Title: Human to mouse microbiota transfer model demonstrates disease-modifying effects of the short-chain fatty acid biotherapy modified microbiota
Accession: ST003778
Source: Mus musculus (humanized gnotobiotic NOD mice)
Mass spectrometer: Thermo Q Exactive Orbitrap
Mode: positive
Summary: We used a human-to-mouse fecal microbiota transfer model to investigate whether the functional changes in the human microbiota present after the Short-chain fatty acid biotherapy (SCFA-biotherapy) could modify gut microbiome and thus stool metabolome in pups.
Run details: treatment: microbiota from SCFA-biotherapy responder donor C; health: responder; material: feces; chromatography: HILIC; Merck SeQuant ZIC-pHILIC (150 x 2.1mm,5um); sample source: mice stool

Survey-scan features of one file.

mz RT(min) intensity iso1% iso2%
297.243 3.65 3.6e7 23 -
351.253 3.65 8.2e6 - -
332.280 3.67 1.2e7 22 -
490.291 3.67 9.1e6 - -
315.254 3.68 4.6e7 20 -
432.239 3.68 9.5e6 - -
702.405 3.73 5.6e6 - -
299.259 3.76 1.3e7 - -
281.248 3.76 1.2e7 19 -
324.290 3.76 6.4e6 23 -
317.270 3.77 1.7e7 21 -
304.249 3.77 5.4e6 - -
224.186 3.93 2.6e7 12 -
207.160 3.94 4.7e7 12 -
522.356 3.96 1.6e7 - -
568.341 3.96 9.6e6 - -
288.290 3.97 6.6e6 - -
524.372 4.00 2.4e7 34 9
397.180 4.03 1.1e7 - -
497.345 4.08 1.4e7 - -
229.144 4.08 7.1e6 16 -
454.294 4.09 3.0e7 - -
348.275 4.09 6.2e6 32 -
333.264 4.11 6.6e6 21 -
480.309 4.11 5.5e6 31 -
520.339 4.12 1.5e7 - -
438.299 4.12 5.5e6 - -
440.278 4.18 4.5e7 - -
496.341 4.24 5.1e7 - -
523.361 4.24 5.4e6 - -
441.373 4.26 1.6e7 - -
651.361 4.26 5.8e6 - -
360.148 4.27 5.6e6 16 -
455.299 4.29 6.6e6 - -
480.346 4.30 7.9e6 - -
593.334 4.35 4.6e7 37 8
426.263 4.35 9.5e6 24 -
441.281 4.36 1.0e7 - -
533.327 4.39 2.5e7 32 11
303.171 4.44 1.5e7 20 -
245.186 4.45 6.0e6 18 -
591.319 4.48 6.4e7 39 -
457.368 4.54 7.6e6 33 -
300.202 4.57 5.9e6 20 -
452.313 4.66 6.5e6 15 -
362.254 4.68 1.7e7 19 -
309.207 4.68 7.3e6 - -
639.325 4.69 9.2e6 35 11
355.285 4.78 2.1e7 - -
441.373 4.83 1.5e7 32 -
457.368 4.83 8.6e6 34 -
586.342 4.84 5.6e6 - -
426.322 4.94 4.4e7 27 4
245.186 4.94 6.0e6 14 -
362.254 4.97 1.8e7 19 -
639.325 4.98 1.2e7 39 9
309.207 4.98 8.0e6 19 -
542.272 4.98 7.6e6 35 -
291.196 4.98 6.5e6 13 -
425.192 5.01 9.5e6 26 -
351.155 5.01 6.7e6 19 -
391.208 5.03 1.9e7 - -
373.234 5.04 1.4e7 25 -
613.283 5.07 1.2e7 30 -
349.152 5.13 8.9e6 - -
239.139 5.27 5.7e6 - -
467.251 5.30 6.4e6 25 -
297.144 5.30 5.7e6 - -
311.160 5.30 5.4e6 - -
210.113 5.31 5.6e6 16 -
377.192 5.36 8.5e6 - -
238.072 5.38 6.3e6 19 12
211.133 5.39 1.2e7 18 -
441.373 5.41 2.5e7 - -
253.180 5.41 9.1e6 - -
121.065 5.42 7.2e6 - -
235.170 5.42 5.8e6 20 -
193.123 5.44 6.0e6 17 -
458.372 5.44 5.5e6 - -
455.353 5.48 5.6e6 - -
457.368 5.54 1.6e7 - -
442.377 5.54 8.3e6 - -
439.358 5.54 5.5e6 - -
473.363 5.78 6.1e6 - -
491.374 5.82 6.3e6 30 -
253.071 5.92 6.3e6 14 -
184.061 5.94 5.7e6 - -
272.113 5.98 8.5e6 - -
255.087 5.98 5.6e6 - -
195.123 6.00 9.6e6 - -
114.092 6.03 1.2e7 8 -
309.087 6.04 1.1e7 - -
254.150 6.06 9.0e6 13 -
352.138 6.06 5.6e6 - -
219.087 6.09 1.1e7 9 -
127.039 6.09 6.2e6 - -
235.108 6.22 5.9e6 - -
212.096 6.30 1.1e7 - -
271.082 6.32 1.3e8 13 1
288.108 6.32 3.3e7 - -
